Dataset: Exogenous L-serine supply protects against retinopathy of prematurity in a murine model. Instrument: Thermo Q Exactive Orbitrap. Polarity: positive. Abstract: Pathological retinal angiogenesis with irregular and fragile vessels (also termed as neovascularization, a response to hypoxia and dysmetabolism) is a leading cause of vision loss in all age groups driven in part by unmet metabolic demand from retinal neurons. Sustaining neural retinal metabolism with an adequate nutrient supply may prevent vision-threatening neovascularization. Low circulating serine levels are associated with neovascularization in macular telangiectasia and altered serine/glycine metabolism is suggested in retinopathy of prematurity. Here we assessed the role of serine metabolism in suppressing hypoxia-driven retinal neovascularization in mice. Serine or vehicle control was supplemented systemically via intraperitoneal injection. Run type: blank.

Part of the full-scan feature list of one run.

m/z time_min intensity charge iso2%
674.7480 21.75 1.0e4 - -
690.7219 21.75 8.1e3 - -
186.9175 21.75 7.7e3 - -
124.1120 21.75 7.3e3 - -
508.8453 21.75 6.4e3 - -
80.9543 21.78 2.2e4 - -
592.8022 21.78 1.1e4 - -
658.7732 21.78 8.6e3 - -
105.9536 21.80 3.3e4 - -
424.8633 21.80 1.6e4 - -
608.8016 21.80 6.3e3 - -
208.9379 21.82 2.6e4 - -
486.8378 21.82 2.4e4 - -
314.9017 21.82 1.5e4 - -
486.8635 21.82 1.0e4 - -
101.0600 21.82 7.5e3 - -
380.8995 21.82 7.5e3 - -
462.8192 21.85 4.1e4 - -
318.8992 21.85 3.0e4 - -
502.8118 21.85 2.8e4 - -
568.7837 21.85 2.6e4 - -
128.9804 21.85 2.5e4 - -
418.8553 21.85 1.9e4 - -
402.8814 21.85 1.8e4 - -
552.8094 21.85 1.6e4 - -
330.8757 21.85 1.6e4 - -
74.1087 21.85 1.3e4 - -
608.7762 21.85 1.1e4 - -
502.8376 21.85 1.1e4 - -
436.8402 21.85 9.9e3 - -
446.8453 21.87 3.5e4 - -
296.9173 21.87 1.6e4 - -
144.8954 21.87 1.4e4 - -
292.8814 21.87 1.1e4 - -
359.2393 21.87 6.8e3 - -
648.8196 21.87 6.6e3 - -
354.8944 21.87 6.4e3 - -
420.8661 21.87 6.3e3 - -
138.9192 21.89 2.9e4 - -
144.9499 21.89 2.3e4 - -
